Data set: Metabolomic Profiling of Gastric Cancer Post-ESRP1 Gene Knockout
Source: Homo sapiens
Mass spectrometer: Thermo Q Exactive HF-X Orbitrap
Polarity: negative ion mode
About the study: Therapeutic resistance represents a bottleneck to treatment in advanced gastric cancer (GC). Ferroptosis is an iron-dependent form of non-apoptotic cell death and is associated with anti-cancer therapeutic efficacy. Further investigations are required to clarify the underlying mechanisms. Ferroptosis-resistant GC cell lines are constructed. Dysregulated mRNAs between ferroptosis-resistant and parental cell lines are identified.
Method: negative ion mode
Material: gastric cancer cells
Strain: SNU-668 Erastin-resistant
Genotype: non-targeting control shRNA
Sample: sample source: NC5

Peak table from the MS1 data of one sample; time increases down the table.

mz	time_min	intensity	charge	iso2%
90.986	1.25	5.8e5	-	-
218.066	1.25	3.0e5	-	-
132.029	1.26	2.4e6	-	-
90.027	1.26	1.7e6	-	-
75.008	1.26	3.7e5	-	-
91.019	1.27	5.5e5	-	-
89.020	1.27	3.0e5	-	-
132.945	1.27	1.9e6	-	-
89.039	1.27	7.7e5	-	-
131.045	1.28	2.0e6	-	-
128.959	1.28	1.2e6	-	-
187.041	1.28	1.2e6	-	-
104.034	1.28	1.1e6	-	-
180.930	1.28	5.3e5	-	-
161.993	1.29	3.6e5	-	-
131.045	1.29	1.9e6	-	-
90.987	1.29	6.1e5	-	-
243.968	1.29	5.3e5	-	-
120.927	1.29	4.3e5	-	-
199.072	1.29	4.1e5	-	-
89.038	1.31	5.2e5	-	-
132.029	1.31	2.9e6	-	-
90.987	1.31	5.7e5	-	-
128.891	1.31	2.8e5	-	-
89.025	1.32	4.4e5	-	-
108.901	1.32	3.1e6	-	-
132.945	1.32	2.4e6	-	-
131.045	1.32	1.8e6	-	-
82.971	1.32	1.5e6	-	-
90.027	1.33	1.6e6	-	-
145.061	1.33	1.0e6	-	-
90.987	1.33	5.0e5	-	-
268.801	1.33	3.1e5	-	-
91.019	1.34	5.7e5	-	-
130.888	1.34	3.2e5	-	-
161.045	1.34	5.2e5	-	-
268.070	1.35	9.9e5	-	-
135.894	1.35	4.1e5	-	-
400.961	1.35	3.1e5	-	-
444.032	1.35	2.8e5	-	-
134.894	1.36	3.2e6	-	-
282.084	1.36	2.6e6	1	-
187.108	1.36	2.5e6	1	-
211.001	1.36	2.1e6	-	-
335.061	1.36	1.8e6	1	-
298.069	1.36	1.5e6	1	-
82.971	1.36	1.5e6	-	-
359.157	1.36	1.5e6	1	-
387.032	1.36	1.5e6	-	-
341.006	1.36	1.4e6	1	41
136.891	1.36	1.1e6	-	-
263.071	1.36	9.0e5	-	-
125.035	1.36	8.7e5	-	-
332.146	1.36	8.3e5	-	-
382.990	1.36	8.1e5	-	-
384.032	1.36	7.6e5	-	-
404.014	1.36	7.3e5	-	-
302.135	1.36	6.8e5	-	-
288.120	1.36	6.6e5	-	-
651.096	1.36	6.5e5	-	-
373.172	1.36	6.4e5	-	-
201.087	1.36	6.4e5	-	-
274.141	1.36	6.3e5	-	-
263.044	1.36	6.2e5	-	-
318.061	1.36	6.1e5	-	-
201.124	1.36	6.0e5	-	-
259.130	1.36	5.8e5	-	-
364.118	1.36	5.7e5	-	-
628.069	1.36	5.4e5	-	-
331.162	1.36	5.4e5	-	-
245.060	1.36	5.3e5	-	-
535.153	1.36	5.3e5	-	-
316.151	1.36	4.8e5	-	-
237.088	1.36	4.8e5	-	-
301.152	1.36	4.7e5	-	-
384.987	1.36	4.6e5	-	-
244.130	1.36	4.4e5	-	-
408.152	1.36	4.3e5	-	-
319.108	1.36	4.3e5	-	-
351.034	1.36	4.2e5	-	-
557.135	1.36	4.2e5	-	-
349.118	1.36	4.1e5	-	-
160.061	1.36	4.0e5	-	-
403.006	1.36	3.9e5	-	-
571.130	1.36	3.7e5	-	-
420.009	1.36	3.7e5	-	-
278.114	1.36	3.5e5	-	-
330.069	1.36	3.5e5	-	-
302.066	1.36	3.4e5	-	-
388.183	1.36	3.3e5	-	-
304.151	1.36	3.3e5	-	-
466.014	1.36	3.2e5	-	-
381.139	1.36	3.1e5	-	-
548.102	1.36	3.1e5	-	-
379.086	1.36	3.1e5	-	-
667.091	1.36	3.0e5	-	-
317.099	1.36	3.0e5	-	-
328.115	1.36	2.8e5	-	-
615.094	1.36	2.8e5	-	-
80.974	1.36	3.7e6	-	-
398.964	1.36	5.0e5	-	-
444.991	1.36	3.6e5	-	-
142.050	1.36	3.1e5	-	-
155.865	1.37	7.5e5	-	-
153.868	1.38	1.2e6	-	-
251.078	1.38	6.3e5	1	-
230.529	1.39	3.6e5	-	-
80.974	1.39	3.6e6	-	-
164.835	1.39	1.6e6	-	-
500.022	1.39	3.2e5	-	-
108.901	1.39	2.7e6	-	-
132.945	1.39	2.2e6	-	-
484.048	1.39	8.7e5	1	-
255.822	1.39	3.0e5	-	-
197.807	1.40	3.2e6	1	52
158.846	1.40	4.0e5	-	-
267.153	1.40	3.2e5	-	-
462.066	1.40	3.0e6	1	5
195.810	1.40	2.6e6	-	-
201.801	1.40	3.5e5	-	-
90.027	1.41	1.5e6	-	-
115.039	1.41	5.3e5	-	-
293.054	1.41	1.5e6	-	-
130.086	1.42	3.1e6	-	-
205.839	1.42	1.2e6	-	-
257.078	1.42	6.3e5	1	-
295.051	1.42	5.1e5	-	-
96.951	1.43	5.9e5	-	-
628.055	1.43	4.2e5	-	-
131.045	1.43	1.5e6	-	-
134.864	1.43	3.3e5	-	-
90.027	1.44	1.6e6	-	-
209.833	1.44	3.5e5	-	-
131.034	1.45	8.8e5	-	-
130.086	1.45	2.9e6	-	-
89.039	1.45	6.3e5	-	-
132.867	1.45	5.7e5	-	-
96.987	1.45	4.3e5	-	-
108.901	1.46	2.7e6	-	-
132.945	1.46	1.7e6	-	-
207.836	1.46	1.1e6	-	-
168.857	1.46	2.8e5	-	-
104.953	1.46	1.7e6	-	-
164.956	1.47	1.8e6	-	-
104.953	1.48	1.7e6	-	-
130.086	1.49	2.7e6	-	-
187.041	1.50	9.7e5	-	-
116.071	1.51	7.5e5	-	-
174.001	1.51	4.1e5	-	-
104.953	1.51	1.6e6	-	-
89.025	1.51	5.3e5	-	-
89.040	1.52	6.6e5	-	-
132.029	1.53	1.8e6	-	-
89.008	1.53	8.3e5	-	-
96.951	1.53	4.8e5	-	-
89.020	1.53	3.1e5	-	-
108.901	1.53	2.3e6	-	-
146.970	1.53	2.9e5	-	-
171.946	1.53	8.0e5	-	-
215.868	1.54	3.9e5	-	-
201.037	1.55	8.5e5	-	-
90.027	1.56	1.7e6	-	-
89.026	1.56	3.9e5	-	-
257.819	1.56	3.2e5	-	-
215.886	1.56	4.5e5	-	-
213.889	1.57	6.9e5	-	-
157.862	1.57	6.4e5	-	-
243.968	1.57	5.7e5	-	-
192.975	1.57	3.1e5	-	-
108.901	1.57	2.1e6	-	-
132.029	1.57	1.8e6	-	-
96.986	1.57	4.8e5	-	-
159.859	1.57	4.0e5	-	-
89.009	1.57	7.6e5	-	-
89.020	1.57	3.3e5	-	-
217.865	1.57	2.8e5	-	-
172.985	1.59	3.1e5	-	-
80.974	1.59	2.5e6	-	-
157.011	1.59	1.7e6	-	-
170.832	1.59	4.0e5	-	-
158.978	1.60	1.2e6	-	-
168.835	1.60	3.2e5	-	-
89.039	1.61	8.6e5	-	-
341.027	1.61	6.2e5	-	-
158.978	1.62	1.2e6	-	-
295.093	1.63	4.3e5	-	-
130.086	1.64	2.4e6	-	-
80.974	1.64	2.4e6	-	-
263.026	1.65	3.5e5	-	-
294.109	1.65	3.1e5	-	-
104.034	1.66	8.3e5	-	-
273.055	1.66	4.7e5	-	-
281.117	1.66	2.9e5	-	-
131.045	1.67	1.5e6	-	-
152.076	1.67	4.9e5	-	-
253.064	1.67	3.9e5	-	-
229.058	1.67	3.9e5	-	-
265.023	1.67	3.0e5	-	-
283.083	1.67	3.3e5	-	-
237.090	1.68	1.8e6	-	-
227.061	1.68	1.2e6	-	-
128.034	1.69	1.5e6	-	-
117.055	1.70	2.8e5	-	-
192.033	1.70	2.8e5	-	-
80.974	1.70	2.1e6	-	-
104.034	1.70	8.1e5	-	-
89.039	1.71	7.5e5	-	-
176.038	1.71	4.2e5	-	-
96.986	1.71	3.7e5	-	-
147.044	1.72	1.1e6	1	-
270.020	1.72	3.7e5	-	-
168.096	1.72	3.4e5	-	-
224.027	1.72	8.7e5	-	-
331.162	1.72	5.0e5	-	-
259.991	1.72	3.8e5	-	-
356.164	1.72	3.2e5	-	-
80.974	1.72	1.9e6	-	-
104.953	1.73	1.4e6	-	-
248.033	1.73	8.4e5	1	12
238.004	1.73	5.3e5	-	-
387.096	1.73	3.1e5	1	-
133.013	1.74	9.0e5	-	-
89.008	1.74	7.4e5	-	-
284.030	1.74	3.2e5	-	-
351.132	1.74	5.6e5	1	-
223.033	1.74	2.8e5	-	-
89.039	1.75	7.1e5	-	-
300.046	1.75	3.7e5	-	-
104.953	1.76	1.6e6	-	-
249.049	1.76	3.5e5	-	-
158.978	1.76	1.3e6	-	-
257.994	1.76	4.7e5	-	-
222.030	1.76	2.5e6	-	-
268.023	1.76	8.0e5	-	-
115.020	1.77	4.0e5	-	-
276.085	1.77	7.1e5	1	-
104.953	1.79	1.5e6	-	-
128.959	1.79	1.3e6	-	-
278.052	1.79	7.4e5	-	-
158.978	1.79	1.3e6	-	-
174.001	1.79	3.4e5	-	-
180.972	1.79	3.3e5	-	-
80.974	1.80	1.9e6	-	-
90.986	1.81	5.1e5	-	-
146.965	1.81	2.9e5	-	-
158.978	1.81	1.6e6	-	-
289.944	1.81	3.6e5	-	-
164.956	1.82	1.4e6	-	-
104.953	1.82	1.3e6	-	-
94.924	1.83	3.6e6	-	-
160.935	1.84	4.2e5	-	-
324.913	1.84	4.2e5	-	-
326.910	1.85	3.8e5	-	-
132.945	1.85	1.0e6	-	-
89.008	1.85	6.4e5	-	-
170.832	1.85	5.0e5	-	-
168.835	1.85	2.8e5	-	-
132.029	1.85	1.7e6	-	-
131.045	1.85	1.4e6	-	-
104.034	1.88	1.0e6	-	-
136.891	1.88	4.8e5	-	-
134.894	1.88	1.5e6	-	-
94.924	1.89	2.9e6	-	-
131.045	1.89	1.5e6	-	-
132.029	1.90	1.9e6	1	-
80.974	1.90	2.3e6	-	-
108.901	1.90	9.9e5	-	-
155.865	1.90	8.0e5	-	-
153.868	1.90	1.3e6	-	-
132.029	1.91	1.9e6	-	-
80.974	1.94	2.1e6	-	-
96.951	1.94	4.1e5	-	-
132.945	1.94	1.3e6	-	-
89.038	1.94	6.7e5	-	-
89.007	1.95	5.5e5	-	-
89.039	1.95	7.0e5	-	-
89.027	1.95	3.6e5	-	-
190.892	1.96	2.8e5	-	-
80.974	1.96	2.1e6	-	-
132.945	1.97	1.5e6	-	-
122.893	1.97	7.3e5	-	-
89.008	1.97	7.3e5	-	-
108.901	1.97	6.2e5	-	-
89.026	1.97	3.7e5	-	-
92.927	1.97	2.7e6	-	-
89.039	1.98	7.4e5	-	-
200.921	1.98	3.8e5	-	-
129.055	1.98	3.4e5	-	-
154.898	1.99	3.3e5	-	-
154.915	2.00	2.8e5	-	-
132.029	2.00	1.2e6	-	-
92.927	2.01	2.3e6	-	-
125.872	2.01	4.3e5	-	-
132.945	2.01	1.5e6	-	-
104.953	2.01	5.2e5	-	-
187.001	2.02	3.1e5	-	-
210.950	2.02	3.7e5	-	-
301.056	2.02	4.0e5	-	-
132.945	2.04	1.3e6	-	-
201.801	2.05	2.1e6	-	-
249.866	2.05	3.0e5	-	-
193.815	2.06	1.1e6	-	-
198.808	2.06	5.3e5	-	-
130.086	2.07	1.9e6	-	-
96.987	2.07	3.0e5	-	-
217.883	2.08	3.0e5	-	-
184.944	2.09	3.5e5	-	-
80.974	2.10	1.7e6	-	-
124.890	2.11	3.2e5	-	-
130.086	2.12	1.9e6	-	-
134.894	2.12	6.1e5	-	-
80.974	2.12	1.8e6	-	-
251.863	2.12	3.3e5	-	-
213.889	2.14	2.4e6	-	-
130.086	2.14	2.0e6	-	-
90.027	2.14	1.7e6	-	-
159.859	2.14	1.1e6	-	-
215.886	2.14	1.5e6	-	-
90.986	2.14	6.2e5	-	-
157.862	2.15	1.7e6	1	-
122.893	2.15	9.1e5	-	-
146.970	2.15	4.4e5	1	50
218.982	2.15	3.4e5	-	-
127.869	2.15	2.8e5	-	-
182.946	2.15	4.7e5	-	-
194.972	2.15	3.1e5	-	-
192.975	2.15	5.8e5	-	-
360.141	2.16	6.1e5	-	-
111.019	2.17	1.9e6	-	-
80.974	2.17	1.6e6	-	-
78.958	2.18	2.5e6	-	-
92.927	2.18	1.7e6	-	-
80.974	2.19	1.6e6	-	-
92.927	2.21	1.5e6	-	-
103.039	2.21	7.6e5	-	-
119.034	2.21	2.9e5	-	-
78.958	2.24	1.8e6	-	-
92.927	2.24	1.5e6	-	-
217.119	2.29	3.7e5	-	-
130.086	2.31	1.8e6	-	-
128.034	2.31	1.4e6	-	-
80.974	2.31	1.2e6	-	-
78.958	2.32	1.2e6	-	-
91.018	2.33	5.9e5	-	-
102.956	2.34	1.1e6	-	-
89.038	2.37	6.3e5	-	-
417.162	2.41	9.6e5	-	-
102.956	2.41	1.2e6	-	-
130.087	2.42	1.6e6	-	-
90.027	2.42	1.3e6	-	-
90.987	2.44	6.1e5	-	-
90.027	2.44	1.1e6	-	-
91.018	2.45	6.3e5	-	-
156.998	2.45	4.7e5	-	-
111.019	2.45	1.8e6	-	-
122.893	2.45	6.2e5	-	-
130.983	2.45	6.0e5	-	-
89.007	2.46	6.2e5	-	-
130.086	2.48	1.8e6	-	-
203.004	2.48	7.5e5	-	-
245.114	2.48	6.2e5	1	-
190.928	2.49	5.8e5	-	-
111.019	2.50	1.7e6	-	-
96.969	2.53	3.7e6	-	-
92.927	2.55	1.1e6	-	-
207.931	2.55	8.8e5	-	-
80.974	2.57	1.0e6	-	-
117.928	2.57	5.5e5	-	-
174.955	2.58	1.6e6	-	-
80.974	2.59	1.0e6	-	-
90.987	2.61	6.1e5	-	-
91.018	2.62	6.3e5	-	-
87.008	2.63	6.1e5	-	-
130.983	2.65	7.6e5	-	-
91.019	2.65	5.0e5	-	-
164.926	2.65	7.0e5	-	-
87.008	2.66	6.1e5	-	-
223.848	2.66	5.0e5	1	-
193.926	2.67	3.2e5	-	-
130.983	2.67	7.9e5	-	-
201.124	2.67	3.0e5	-	-
90.987	2.68	6.2e5	-	-
91.004	2.70	6.2e5	-	-
120.954	2.70	4.4e5	-	-
117.928	2.71	5.6e5	-	-
89.039	2.71	5.1e5	-	-
235.926	2.72	5.3e5	-	-
189.870	2.72	3.9e5	-	-
102.956	2.73	1.2e6	-	-
221.851	2.73	5.1e5	-	-
642.091	2.73	3.5e5	-	-
426.068	2.73	3.1e5	2	-
187.108	2.74	1.1e6	-	-
630.577	2.74	4.9e5	2	-
90.986	2.75	6.9e5	-	-
122.893	2.75	6.4e5	-	-
345.177	2.75	4.4e5	1	-
642.585	2.75	4.1e5	-	-
91.019	2.75	6.2e5	-	-
489.570	2.76	2.9e5	-	-
